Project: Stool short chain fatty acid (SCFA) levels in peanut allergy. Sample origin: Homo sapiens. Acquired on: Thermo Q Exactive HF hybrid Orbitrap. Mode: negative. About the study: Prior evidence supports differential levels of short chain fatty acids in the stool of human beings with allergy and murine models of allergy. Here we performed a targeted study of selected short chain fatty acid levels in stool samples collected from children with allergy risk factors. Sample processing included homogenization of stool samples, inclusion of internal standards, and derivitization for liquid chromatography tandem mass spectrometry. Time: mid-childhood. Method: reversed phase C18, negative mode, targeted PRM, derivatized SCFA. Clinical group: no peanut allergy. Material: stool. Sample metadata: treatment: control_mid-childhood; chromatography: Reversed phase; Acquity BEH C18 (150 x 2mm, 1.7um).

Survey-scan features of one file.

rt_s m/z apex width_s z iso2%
518 310.160 8.0e4 3 1 -
519 230.986 3.7e4 26 - -
522 347.244 4.3e4 3 1 -
522 198.093 3.7e4 3 - -
525 171.831 4.3e4 2 - -
526 171.831 4.7e4 2 - -
527 171.831 4.5e4 2 - -
528 267.873 5.0e4 4 - -
528 165.978 1.5e5 3 1 9
528 361.777 3.5e4 4 - -
528 263.878 3.4e5 3 1 67
528 363.774 5.1e4 3 - -
529 171.831 5.6e4 1 - -
530 294.982 5.6e4 50 - -
530 231.006 8.5e4 27 - -
531 171.831 4.5e4 3 - -
533 274.996 4.7e4 33 - -
533 322.141 7.0e4 3 1 -
534 262.993 3.7e4 18 - -
534 171.831 4.3e4 3 - -
535 293.007 1.8e5 36 - -
535 228.991 1.5e5 30 - -
535 437.099 4.9e4 3 1 32
535 401.122 3.6e5 3 1 2
536 171.831 4.5e4 2 - -
537 215.129 2.1e5 5 1 -
538 266.115 4.8e4 3 - -
541 171.831 4.7e4 8 - -
545 171.831 4.5e4 5 - -
546 245.161 6.6e5 3 1 -
546 244.154 8.4e4 3 - -
546 281.138 3.7e4 3 - -
547 171.980 1.7e5 3 1 35
548 247.001 1.8e5 34 - -
548 165.019 3.7e4 47 - -
550 183.004 1.8e5 3 1 -
550 236.104 2.1e6 3 1 1
550 299.100 6.1e4 3 - -
550 272.081 1.1e5 3 1 30
551 232.764 4.0e4 5 - -
551 230.766 3.5e4 3 - -
552 307.051 4.6e4 2 - -
552 289.012 4.1e4 6 - -
552 372.023 3.7e4 6 - -
552 343.059 7.7e4 2 - -
552 352.080 5.7e4 5 - -
552 307.003 4.2e4 18 - -
553 333.018 5.7e4 11 - -
553 391.087 4.2e4 4 - -
553 349.082 4.1e4 5 - -
553 343.128 8.6e4 4 - -
553 380.055 6.8e4 4 - -
553 336.993 4.0e4 67 - -
553 337.057 3.7e4 5 - -
553 253.010 3.7e4 2 - -
553 284.132 3.6e4 5 - -
554 281.137 1.0e7 4 1 31
554 342.051 4.0e5 6 1 73
554 363.097 2.8e5 4 1 -
554 458.071 2.3e5 4 1 -
554 341.004 1.9e5 13 - -
554 347.086 1.3e5 4 - -
554 282.135 1.0e5 3 - -
554 345.057 8.4e4 4 - -
554 205.009 4.6e4 119 - -
554 487.179 4.6e4 4 - -
554 389.077 4.3e4 4 - -
554 205.029 4.2e4 16 - -
554 245.160 1.3e8 4 1 1
554 244.155 1.7e7 4 - -
554 291.166 2.8e6 4 1 1
554 308.157 1.9e6 5 1 2
554 491.329 1.4e6 3 1 4
554 246.158 1.3e6 4 1 8
554 282.128 3.8e5 4 - -
554 490.323 3.3e5 3 - -
554 290.160 3.3e5 4 - -
554 390.084 2.7e5 4 - -
554 359.154 2.3e5 5 1 -
554 343.060 1.2e5 3 - -
554 346.047 8.0e4 5 - -
554 255.026 7.7e4 44 - -
554 489.316 5.1e4 4 - -
554 262.992 4.9e4 9 - -
554 221.004 4.7e4 90 - -
554 233.004 4.0e4 4 - -
554 335.014 3.9e4 4 - -
554 423.167 3.5e4 3 - -
554 280.131 1.4e6 4 - -
554 313.148 3.1e5 4 1 -
554 242.177 3.0e5 4 1 -
554 307.150 2.6e5 4 - -
554 343.138 8.2e4 4 - -
554 370.026 6.1e4 5 - -
554 229.165 5.4e4 3 - -
554 341.045 5.3e4 6 - -
554 237.035 4.7e4 37 - -
554 232.915 3.5e4 7 - -
555 243.148 2.1e6 4 - -
555 279.125 1.6e5 4 - -
555 335.193 5.7e4 4 - -
555 337.013 5.3e4 5 - -
555 242.142 3.1e5 4 - -
555 312.142 5.0e4 4 - -
556 326.989 1.2e5 50 - -
556 351.009 6.4e4 69 - -
556 244.221 5.3e4 5 - -
556 343.043 4.8e4 4 - -
556 306.144 3.8e4 4 - -
556 208.934 4.3e4 19 - -
556 369.019 3.6e4 2 - -
556 241.136 3.9e4 4 - -
557 167.836 6.4e4 1 - -
557 223.097 3.8e4 6 - -
557 272.081 1.3e5 3 1 37
558 232.764 4.4e4 5 - -
558 282.110 3.8e4 3 - -
558 236.104 2.6e6 3 1 1
558 205.839 1.0e5 12 - -
559 299.100 5.4e4 3 - -
559 275.919 4.8e4 13 - -
559 167.836 1.2e5 10 - -
560 207.836 1.0e5 12 - -
560 409.091 4.0e4 3 1 -
561 171.831 4.4e4 5 - -
561 217.865 3.7e4 12 - -
563 331.080 1.2e6 3 1 1
563 377.086 1.5e5 3 1 -
563 367.057 1.3e5 3 1 30
563 394.076 9.7e4 3 1 -
563 171.831 4.1e4 4 - -
563 399.067 4.0e4 3 - -
564 169.833 1.0e5 10 - -
566 427.101 5.1e5 3 1 2
566 300.099 4.4e4 3 - -
567 230.766 3.6e4 10 - -
567 239.186 5.2e4 1 - -
568 278.991 7.3e4 14 - -
569 336.014 4.5e5 5 - -
569 297.129 1.4e5 4 - -
569 276.097 9.4e4 4 - -
569 331.020 3.9e4 4 - -
569 452.033 1.9e5 4 1 -
569 341.048 1.2e5 5 1 43
569 346.042 6.4e4 4 - -
569 237.036 4.3e4 16 - -
569 417.129 3.8e4 4 - -
569 278.094 3.6e4 4 - -
569 152.046 3.6e4 4 - -
569 317.007 3.5e4 3 - -
570 239.123 1.3e8 4 1 -
570 275.100 1.0e7 4 1 33
570 285.129 2.5e6 4 1 -
570 302.119 1.7e6 5 1 -
570 240.120 1.3e6 4 1 7
570 479.254 1.2e6 3 1 3
570 384.046 3.1e5 3 1 -
570 353.116 2.2e5 5 1 -
570 337.022 1.5e5 4 1 66
570 234.052 1.4e5 3 - -
570 337.091 8.0e4 5 - -
570 340.009 7.2e4 5 - -
570 384.936 5.6e4 5 - -
570 374.017 4.9e4 4 - -
570 481.141 4.4e4 4 - -
570 378.919 4.2e4 5 - -
570 339.048 4.2e4 3 - -
570 303.028 3.7e4 6 - -
570 327.139 3.7e4 4 - -
570 238.117 5.9e5 4 - -
570 180.972 4.0e5 3 - -
570 338.012 3.2e5 5 - -
570 307.111 2.9e5 4 1 -
570 357.059 2.7e5 4 - -
570 329.155 6.6e4 4 - -
570 223.128 6.6e4 3 - -
570 363.988 5.8e4 5 - -
570 337.100 5.8e4 5 - -
570 476.235 5.5e4 2 - -
570 337.017 4.9e4 4 - -
570 286.996 4.5e4 5 - -
570 349.013 4.0e4 20 - -
570 157.011 3.9e4 4 - -
570 365.985 3.7e4 5 - -
570 348.041 3.6e4 5 - -
570 341.017 3.5e4 4 - -
571 274.094 4.9e4 4 - -
571 253.011 5.0e4 5 - -
571 282.110 4.9e4 5 - -
572 236.104 3.1e6 4 1 -
572 272.081 2.5e5 3 1 29
572 299.100 5.9e4 4 - -
572 237.101 3.8e4 2 - -
572 239.055 1.2e5 2 - -
573 358.995 1.0e5 62 - -
573 234.762 3.9e4 4 - -
573 256.073 1.3e5 3 - -
573 232.985 4.1e4 16 - -
576 171.831 4.0e4 4 - -
576 307.023 4.9e4 88 - -
